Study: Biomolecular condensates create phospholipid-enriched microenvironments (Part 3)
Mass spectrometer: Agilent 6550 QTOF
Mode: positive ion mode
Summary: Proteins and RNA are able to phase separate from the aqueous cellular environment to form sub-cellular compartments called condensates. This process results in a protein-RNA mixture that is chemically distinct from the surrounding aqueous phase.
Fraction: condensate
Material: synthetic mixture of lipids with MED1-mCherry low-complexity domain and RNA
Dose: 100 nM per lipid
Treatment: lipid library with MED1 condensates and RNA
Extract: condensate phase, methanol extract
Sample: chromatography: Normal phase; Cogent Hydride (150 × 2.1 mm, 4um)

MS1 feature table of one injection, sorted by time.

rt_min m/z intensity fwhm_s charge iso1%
23.10 327.998 2.7e4 156 - -
23.10 163.038 1.3e4 24 - -
23.10 518.900 1.2e4 7 - -
23.10 327.213 1.2e4 9 - -
23.14 315.982 1.3e4 27 - -
23.17 399.248 2.4e4 349 - -
23.17 513.944 1.4e4 107 - -
23.18 312.986 2.3e4 161 - -
23.18 209.153 1.8e4 316 - -
23.20 353.239 2.8e4 328 - -
23.20 314.983 1.9e4 155 - -
23.20 328.211 1.4e4 66 - -
23.27 327.205 1.3e4 10 - -
23.27 171.133 1.3e4 69 - -
23.32 204.111 1.4e4 7 - -
23.32 267.157 1.3e4 63 - -
23.35 236.171 2.1e4 116 - -
23.47 327.204 1.3e4 13 - -
23.50 255.122 1.9e4 320 - -
23.50 236.004 1.7e4 73 - -
23.52 306.129 2.5e4 304 - -
23.53 357.989 1.6e4 184 - -
23.66 171.133 1.2e4 12 - -
23.70 296.218 1.8e4 12 - -
23.76 323.134 3.2e4 338 - -
23.78 249.106 4.1e4 115 - -
23.83 310.121 2.5e4 298 - -
24.00 238.115 2.8e4 371 - -
24.00 327.204 1.3e4 9 - -
24.11 171.133 1.4e4 54 - -
24.13 249.183 1.6e4 188 - -
24.13 236.004 1.4e4 13 - -
24.29 236.094 1.5e4 60 - -
24.34 197.152 2.2e4 311 - -
24.59 310.234 4.0e4 167 - -
24.59 295.101 2.9e4 103 - -
24.67 224.207 2.6e4 219 - -
24.67 269.172 1.0e4 15 - -
24.69 141.089 1.3e4 35 - -
24.72 265.178 2.6e4 130 - -
24.72 239.161 2.2e4 173 - -
24.72 265.251 1.4e4 51 - -
24.72 219.171 1.1e4 16 - -
24.74 155.068 1.6e4 124 - -
24.76 267.157 1.4e4 48 - -
24.76 227.198 1.0e4 8 - -
24.77 279.192 2.0e4 171 - -
24.77 227.158 1.1e4 15 - -
24.79 313.193 9.9e3 12 - -
24.81 209.151 1.8e4 61 - -
24.81 263.235 1.8e4 386 - -
24.81 137.058 1.2e4 23 - -
24.82 149.022 3.3e4 344 - -
24.82 239.162 2.3e4 12 - -
24.82 257.174 2.1e4 177 - -
24.84 253.142 3.2e4 188 - -
24.92 327.998 8.8e3 6 - -
24.97 209.079 9.9e3 4 - -
25.00 282.278 9.7e3 10 - -
25.07 236.170 2.5e4 81 - -
25.10 205.155 8.9e3 4 - -
25.10 267.191 8.7e3 6 - -
25.12 313.194 1.1e4 18 - -
25.12 179.069 9.2e3 17 - -
25.15 352.154 1.2e4 68 - -
25.17 367.171 1.0e4 59 - -
25.19 209.117 3.9e4 9 - -
25.19 249.109 3.1e4 9 - -
25.19 171.136 1.2e4 9 - -
25.19 181.050 1.0e4 9 - -
25.20 207.174 6.2e3 8 - -
25.22 238.144 4.1e4 9 - -
25.22 284.206 3.5e4 9 - -
25.22 160.061 2.9e4 9 - -
25.22 265.253 1.8e4 9 - -
25.22 224.129 1.7e4 9 - -
25.22 155.070 1.7e4 9 - -
25.22 328.213 1.5e4 9 - -
25.22 267.159 1.4e4 9 - -
25.22 138.092 1.3e4 9 - -
25.22 241.217 1.3e4 9 - -
25.22 306.130 1.3e4 9 - -
25.22 132.066 1.2e4 9 - -
25.22 213.149 1.1e4 9 - -
25.22 213.185 8.8e3 9 - -
25.22 267.194 8.8e3 9 - -
25.22 268.227 7.3e3 7 - -
25.22 195.138 7.2e3 9 - -
25.24 149.024 3.1e4 9 - -
25.24 317.084 1.9e4 9 - -
25.24 177.088 1.8e4 9 - -
25.24 149.060 1.8e4 9 - -
25.24 267.124 1.6e4 9 - -
25.24 343.224 1.6e4 9 - -
25.24 219.173 1.2e4 9 - -
25.24 318.940 1.2e4 9 - -
25.24 331.188 1.1e4 9 - -
25.24 269.174 1.1e4 9 - -
25.24 269.248 1.0e4 9 - -
25.24 282.280 9.8e3 9 - -
25.24 163.075 9.7e3 9 - -
25.24 191.106 8.9e3 9 - -
25.24 153.091 8.1e3 9 - -
25.24 193.122 7.4e3 8 - -
25.25 240.960 6.1e3 17 - -
25.27 238.117 2.9e4 9 - -
25.27 165.091 2.8e4 9 - -
25.27 257.176 2.5e4 9 - -
25.27 115.039 2.1e4 9 - -
25.27 60.063 2.0e4 9 - -
25.27 227.160 1.2e4 9 - -
25.27 210.193 1.0e4 9 - -
25.27 195.102 9.9e3 9 - -
25.27 300.166 8.1e3 9 - -
25.27 247.226 7.8e3 7 - -
25.27 155.105 6.8e3 7 - -
25.29 195.136 8.3e3 54 - -
25.30 179.104 6.0e3 41 - -
25.35 266.181 6.0e3 13 - -
25.35 163.107 5.3e3 26 - -
25.37 173.086 6.0e3 23 - -
25.37 354.242 5.6e3 9 - -
25.40 331.050 6.9e3 5 - -
25.40 251.126 5.7e3 8 - -
25.42 303.197 9.9e3 54 - -
25.42 287.234 8.3e3 44 - -
25.42 328.109 6.2e3 22 - -
25.42 240.164 5.4e3 8 - -
25.43 327.207 1.7e4 93 - -
25.43 251.127 5.5e3 33 - -
25.43 217.080 4.3e3 25 - -
25.45 339.220 6.3e3 25 - -
25.45 278.261 4.7e3 16 - -
25.47 269.207 6.4e3 37 - -
25.47 217.119 5.4e3 31 - -
25.48 301.140 8.0e3 33 - -
25.48 64.013 7.5e3 34 - -
25.48 344.215 5.0e3 11 - -
25.48 301.171 4.9e3 17 - -
25.48 327.077 4.7e3 29 - -
25.48 292.268 4.2e3 6 - -
25.50 267.193 1.0e4 30 - -
25.50 211.129 5.9e3 30 - -
25.50 177.125 5.1e3 21 - -
25.50 233.153 4.4e3 35 - -
25.50 157.083 3.4e3 7 - -
25.52 331.186 1.5e4 43 - -
25.52 340.212 7.1e3 44 - -
25.52 281.248 6.5e3 45 - -
25.52 275.163 6.3e3 31 - -
25.52 81.029 4.9e3 27 - -
25.52 256.262 4.4e3 27 - -
25.52 367.989 4.1e3 20 - -
25.52 190.106 3.8e3 24 - -
25.53 227.157 1.3e4 44 - -
25.53 155.030 6.9e3 34 - -
25.53 229.084 6.1e3 15 - -
25.53 99.078 4.0e3 12 - -
25.55 344.113 3.1e4 56 - -
25.55 259.199 1.3e4 58 - -
25.55 313.194 1.2e4 14 - -
25.55 291.226 7.2e3 9 - -
25.55 291.156 5.4e3 10 - -
25.55 223.094 5.3e3 13 - -
25.55 280.193 4.7e3 11 - -
25.55 207.137 4.7e3 19 - -
25.55 229.151 3.3e3 8 - -
25.57 347.181 3.9e4 49 1 22
25.57 273.218 1.5e4 55 - -
25.57 227.198 1.4e4 57 - -
25.57 249.146 7.1e3 34 - -
25.57 258.172 6.9e3 18 - -
25.57 267.229 6.8e3 44 - -
25.57 265.211 6.7e3 24 - -
25.57 316.163 6.5e3 19 - -
25.57 104.990 6.1e3 27 - -
25.57 111.078 5.8e3 8 - -
25.57 146.079 3.6e3 22 - -
25.57 153.053 3.5e3 19 - -
25.57 381.166 3.3e3 9 - -
25.57 275.125 3.2e3 9 - -
25.58 254.145 7.3e3 44 - -
25.58 317.170 6.3e3 30 - -
25.58 231.171 5.0e3 34 - -
25.58 255.192 4.8e3 23 - -
25.58 241.176 4.5e3 34 - -
25.58 191.141 3.6e3 19 - -
25.58 324.187 3.4e3 19 - -
25.58 285.134 3.3e3 22 - -
25.58 194.118 2.7e3 9 - -
25.60 205.083 1.4e4 53 - -
25.60 209.077 1.4e4 38 - -
25.60 223.123 8.6e3 48 - -
25.60 334.169 8.2e3 34 - -
25.60 170.089 6.2e3 10 - -
25.60 280.253 4.6e3 23 - -
25.60 313.244 4.5e3 12 - -
25.60 264.196 3.2e3 10 - -
25.62 209.079 1.3e4 7 - -
25.62 193.120 6.9e3 29 - -
25.62 229.087 5.5e3 12 - -
25.62 359.042 3.8e3 17 - -
25.62 263.162 3.0e3 22 - -
25.63 121.060 5.1e3 26 - -
25.63 199.094 4.7e3 33 - -
25.63 169.119 3.5e3 19 - -
25.63 341.275 3.0e3 13 - -
25.63 219.208 3.0e3 4 - -
25.63 373.058 2.5e3 10 - -
25.63 284.261 2.2e3 11 - -
25.65 313.198 1.0e4 12 - -
25.65 195.172 6.3e3 33 - -
25.65 643.167 5.7e3 20 - -
25.65 257.073 5.1e3 24 - -
25.65 150.025 4.2e3 22 - -
25.65 322.293 4.1e3 28 - -
25.65 337.309 2.6e3 13 - -
25.65 323.292 2.4e3 4 - -
25.65 111.043 2.3e3 4 - -
25.67 367.222 2.6e4 445 1 23
25.67 337.060 1.7e4 24 - -
25.67 351.076 1.4e4 34 - -
25.67 629.151 7.5e3 19 - -
25.67 354.242 5.4e3 27 - -
25.67 347.298 3.3e3 7 - -
25.67 651.133 3.3e3 12 - -
25.67 139.074 3.1e3 20 - -
25.67 272.220 2.6e3 4 - -
25.67 665.150 2.4e3 5 - -
25.68 379.181 3.3e4 21 1 17
25.68 372.251 6.1e3 27 - -
25.68 357.203 4.0e3 26 - -
25.68 305.270 3.5e3 6 - -
25.68 350.161 3.0e3 6 - -
25.68 258.205 2.7e3 11 - -
25.68 218.136 2.4e3 6 - -
25.68 139.092 2.0e3 14 - -
25.68 449.336 1.9e3 6 - -
25.68 254.246 1.7e3 9 - -
25.70 427.279 1.3e4 93 - -
25.70 193.122 6.0e3 15 - -
25.70 115.078 3.1e3 9 - -
25.70 159.071 2.8e3 18 - -
25.70 169.156 2.5e3 9 - -
25.70 412.286 2.3e3 10 - -
25.70 275.128 2.2e3 8 - -
25.72 375.017 3.8e3 14 - -
25.72 413.265 3.5e3 19 - -
25.72 271.224 2.9e3 13 - -
25.72 107.068 2.7e3 12 - -
25.72 716.492 2.7e3 19 - -
25.73 747.478 3.7e3 22 - -
25.73 139.116 3.4e3 9 - -
25.73 415.244 3.3e3 27 - -
25.73 149.094 3.0e3 22 - -
25.73 125.102 2.6e3 6 - -
25.73 355.255 2.5e3 14 - -
25.73 357.274 2.3e3 8 - -
25.73 194.120 1.9e3 5 - -
25.75 401.213 3.5e3 12 - -
25.75 389.034 2.9e3 8 - -
25.75 391.284 2.8e3 15 - -
25.75 292.231 2.5e3 8 - -
25.75 354.038 2.3e3 10 - -
25.77 401.262 3.6e3 19 - -
25.78 382.242 4.8e3 25 - -
25.78 167.067 4.4e3 18 - -
25.78 667.108 4.4e3 13 - -
25.78 313.274 2.5e3 11 - -
25.80 197.116 3.6e3 6 - -
25.80 247.092 3.2e3 15 - -
25.82 645.125 7.3e3 17 - -
25.82 299.194 5.9e3 8 - -
25.82 243.194 4.2e3 23 - -
25.82 681.123 3.5e3 14 - -
25.83 117.112 1.0e4 17 - -
25.83 285.210 9.8e3 54 - -
25.83 289.248 6.1e3 9 - -
25.83 715.488 5.9e3 32 - -
25.83 385.131 4.8e3 26 - -
25.83 250.111 3.4e3 20 - -
25.83 147.066 2.8e3 11 - -
25.83 357.128 2.7e3 13 - -
25.83 165.125 2.7e3 9 - -
25.83 245.151 2.6e3 12 - -
25.83 178.090 2.4e3 11 - -
25.83 214.186 2.2e3 10 - -
25.83 231.136 2.2e3 6 - -
25.83 254.175 2.1e3 13 - -
25.85 381.237 1.8e4 33 - -
25.85 260.149 3.6e3 5 - -
25.85 324.272 3.0e3 20 - -
25.86 353.035 1.8e4 21 - -
25.86 367.051 1.3e4 21 1 20
25.86 401.208 4.8e3 20 - -
25.86 390.991 4.8e3 14 - -
25.86 354.281 2.8e3 11 - -
25.88 299.230 4.3e3 32 - -
25.88 425.299 3.8e3 27 - -
25.88 278.261 3.8e3 11 - -
25.88 169.123 3.5e3 7 - -
25.88 299.259 2.9e3 9 - -
25.88 218.139 2.9e3 21 - -
25.88 286.174 2.4e3 8 - -
25.88 133.099 2.1e3 9 - -
25.88 163.147 1.9e3 9 - -
25.90 363.320 5.3e3 25 - -
25.90 697.098 4.3e3 14 - -
25.90 111.113 3.1e3 9 - -
25.90 151.075 3.0e3 20 - -
25.90 758.996 2.4e3 4 - -
25.90 196.104 2.3e3 14 - -
25.90 300.254 2.2e3 11 - -
25.91 461.357 1.9e4 93 1 31
25.91 201.086 1.6e4 16 - -
25.91 187.071 1.5e4 16 - -
25.91 256.189 6.2e3 28 - -
25.91 129.063 4.7e3 19 - -
25.91 295.261 3.2e3 14 - -
25.91 347.295 3.2e3 9 - -
25.91 721.038 3.1e3 7 - -
25.91 231.098 3.0e3 12 - -
25.91 360.026 2.9e3 9 - -
25.91 189.127 2.6e3 8 - -
25.93 367.256 1.4e4 72 - -
25.93 349.305 6.4e3 32 - -
25.93 397.267 5.0e3 22 - -
25.93 735.052 3.0e3 7 - -
25.93 373.176 2.5e3 15 - -
25.93 410.998 2.5e3 14 - -
25.95 337.211 1.5e4 26 - -
25.95 149.128 1.2e4 14 - -
25.95 275.171 6.3e3 16 - -
25.95 737.012 4.5e3 5 - -
25.95 405.007 4.1e3 12 - -
25.96 184.143 4.1e4 6 - -
25.96 136.939 3.6e4 4 - -
25.96 383.025 3.4e4 6 - -
25.96 198.159 3.1e4 14 - -
25.96 38.961 2.9e4 6 - -
25.96 206.140 2.0e4 5 - -
25.96 406.965 1.4e4 5 - -
25.96 317.127 1.3e4 17 - -
25.96 225.051 1.3e4 14 - -
25.96 333.144 1.2e4 4 - -
25.96 143.115 1.1e4 17 - -
25.96 289.192 1.1e4 12 - -
25.96 420.981 1.0e4 4 - -
25.96 129.101 9.5e3 19 - -
25.96 242.283 8.3e3 6 - -
25.96 208.085 8.3e3 4 - -
25.96 119.117 7.3e3 7 - -
25.96 411.285 6.9e3 33 - -
25.96 212.175 6.6e3 10 - -
25.96 301.176 4.8e3 19 - -
25.96 196.143 4.7e3 17 - -
25.96 305.115 4.0e3 5 - -
25.96 314.198 3.0e3 16 - -
25.98 88.111 4.0e4 4 - -
25.98 263.103 3.4e4 21 1 17
25.98 116.142 3.4e4 4 - -
25.98 178.122 3.3e4 4 - -
25.98 192.137 3.2e4 4 - -
25.98 124.111 2.7e4 4 - -
25.98 176.139 2.6e4 16 - -
25.98 130.157 2.3e4 6 - -
25.98 347.163 2.0e4 6 - -
25.98 138.127 1.6e4 4 - -
25.98 125.107 1.6e4 4 - -
25.98 110.095 1.6e4 4 - -
25.98 139.121 1.5e4 5 - -
25.98 134.116 1.5e4 4 - -
25.98 142.132 1.5e4 4 - -
25.98 317.114 1.4e4 9 - -
25.98 295.128 1.4e4 9 - -
25.98 109.073 1.1e4 4 - -
25.98 395.337 1.1e4 3 - -
25.98 147.113 9.2e3 8 - -
25.98 97.074 9.2e3 5 - -
25.98 273.048 8.3e3 10 - -
25.98 119.087 8.3e3 54 - -
25.98 136.111 7.9e3 4 - -
25.98 383.964 7.1e3 8 - -
25.98 699.057 6.1e3 7 - -
25.98 208.133 5.8e3 4 - -
25.98 130.096 5.2e3 12 - -
25.98 224.169 4.4e3 10 - -
25.98 361.140 3.8e3 11 - -
26.00 330.226 4.2e4 4 - -
26.00 350.268 2.7e4 4 - -
26.00 324.217 2.6e4 9 - -
26.00 366.263 2.5e4 3 - -
26.00 398.288 2.4e4 4 - -
26.00 100.085 2.3e4 6 - -
26.00 298.236 2.2e4 5 - -
26.00 354.261 1.8e4 7 - -
26.00 128.117 1.7e4 6 - -
26.00 122.095 1.5e4 10 - -
26.00 368.242 1.4e4 6 - -
26.00 260.185 1.1e4 4 - -
